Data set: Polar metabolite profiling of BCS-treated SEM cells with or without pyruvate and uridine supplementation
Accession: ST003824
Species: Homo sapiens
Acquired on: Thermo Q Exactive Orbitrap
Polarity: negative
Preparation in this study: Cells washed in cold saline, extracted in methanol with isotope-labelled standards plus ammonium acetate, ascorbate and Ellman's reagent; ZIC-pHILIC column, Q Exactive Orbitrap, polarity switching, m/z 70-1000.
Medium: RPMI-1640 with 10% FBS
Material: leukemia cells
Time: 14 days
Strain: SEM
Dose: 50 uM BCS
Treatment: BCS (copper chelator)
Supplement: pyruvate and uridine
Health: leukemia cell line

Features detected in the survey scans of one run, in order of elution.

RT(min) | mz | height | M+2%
1.82 | 717.531 | 1.7e5 | -
1.84 | 257.989 | 6.4e5 | -
1.84 | 269.248 | 4.8e5 | -
1.84 | 288.015 | 2.0e5 | -
1.84 | 750.550 | 1.1e6 | -
1.84 | 742.543 | 9.5e5 | -
1.84 | 870.592 | 8.6e5 | -
1.84 | 868.576 | 8.1e5 | -
1.84 | 305.019 | 7.6e5 | -
1.84 | 765.532 | 6.5e5 | -
1.84 | 382.999 | 6.3e5 | -
1.84 | 336.327 | 5.8e5 | -
1.84 | 295.137 | 5.2e5 | -
1.84 | 179.017 | 4.1e5 | -
1.84 | 297.243 | 3.3e5 | -
1.84 | 506.978 | 3.1e5 | -
1.84 | 279.160 | 2.7e5 | -
1.84 | 371.066 | 2.7e5 | -
1.86 | 447.135 | 8.0e5 | -
1.86 | 259.984 | 7.1e5 | -
1.86 | 363.978 | 3.2e5 | -
1.86 | 289.024 | 2.6e5 | -
1.86 | 313.147 | 1.4e5 | -
1.87 | 391.024 | 1.2e6 | -
1.87 | 275.979 | 1.1e6 | -
1.87 | 792.543 | 9.9e5 | -
1.87 | 115.076 | 8.7e5 | -
1.87 | 94.114 | 8.1e5 | -
1.87 | 744.558 | 7.4e5 | -
1.87 | 185.969 | 7.1e5 | -
1.87 | 842.562 | 6.9e5 | -
1.87 | 94.753 | 6.6e5 | -
1.87 | 290.990 | 6.5e5 | -
1.87 | 420.033 | 6.5e5 | -
1.87 | 105.751 | 6.5e5 | -
1.87 | 423.230 | 6.2e5 | -
1.87 | 168.966 | 4.9e5 | -
1.87 | 239.129 | 4.5e5 | -
1.87 | 878.978 | 4.0e5 | -
1.87 | 289.980 | 3.9e5 | -
